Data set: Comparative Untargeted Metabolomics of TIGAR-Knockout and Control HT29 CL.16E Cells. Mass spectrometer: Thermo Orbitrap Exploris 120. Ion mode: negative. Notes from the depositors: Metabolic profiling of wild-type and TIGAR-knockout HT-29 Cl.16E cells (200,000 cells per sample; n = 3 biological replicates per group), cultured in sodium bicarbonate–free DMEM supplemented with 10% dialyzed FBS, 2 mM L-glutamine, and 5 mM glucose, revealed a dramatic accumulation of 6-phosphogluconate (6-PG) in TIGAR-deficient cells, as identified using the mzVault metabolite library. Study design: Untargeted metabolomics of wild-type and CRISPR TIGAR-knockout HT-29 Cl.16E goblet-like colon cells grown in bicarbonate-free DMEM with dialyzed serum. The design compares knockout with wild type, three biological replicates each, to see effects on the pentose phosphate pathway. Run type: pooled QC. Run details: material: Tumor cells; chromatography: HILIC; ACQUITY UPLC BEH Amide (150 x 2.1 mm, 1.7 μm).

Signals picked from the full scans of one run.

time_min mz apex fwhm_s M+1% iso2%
3.80 599.313 1.3e5 4 30 -
3.85 556.058 2.7e5 3 22 19
3.85 826.133 2.0e5 2 34 23
3.85 848.115 1.4e5 3 34 22
3.85 505.070 1.3e5 3 - -
3.85 562.066 1.3e5 5 25 12
3.85 516.087 5.7e5 2 19 39
3.85 598.043 1.4e5 3 21 46
3.86 541.068 1.6e5 3 - -
3.86 521.083 1.2e5 3 25 -
3.86 412.318 1.2e5 2 26 -
3.88 460.176 1.7e5 4 22 -
3.88 541.200 1.1e5 2 29 -
3.93 420.199 1.1e5 3 18 -
3.96 507.086 3.9e5 8 21 9
3.99 452.982 1.2e5 5 20 68
3.99 543.084 2.5e5 3 22 9
4.00 555.160 1.4e5 5 - -
4.01 439.057 1.3e5 2 - -
4.01 564.997 1.7e5 1 - -
4.01 452.041 1.5e5 2 - -
4.01 456.036 1.1e5 2 - -
4.02 918.058 2.4e5 6 - -
4.02 1043.073 2.0e5 6 - -
4.02 809.019 1.3e5 1 - -
4.03 417.075 3.2e5 5 11 11
4.03 448.081 1.8e5 3 17 -
4.04 631.138 1.1e5 2 - -
4.04 912.051 2.5e5 6 - -
4.04 756.152 2.2e5 2 26 18
4.04 881.167 2.1e5 2 26 -
4.04 662.022 1.7e5 6 20 33
4.04 491.079 1.6e5 5 19 -
4.04 1010.099 1.2e5 4 - -
4.04 999.611 1.1e5 4 80 58
4.05 773.059 4.5e5 6 - -
4.05 1037.065 1.9e5 5 - -
4.05 874.596 1.8e5 3 85 26
4.05 762.151 1.6e5 3 24 24
4.06 936.602 3.6e5 3 60 -
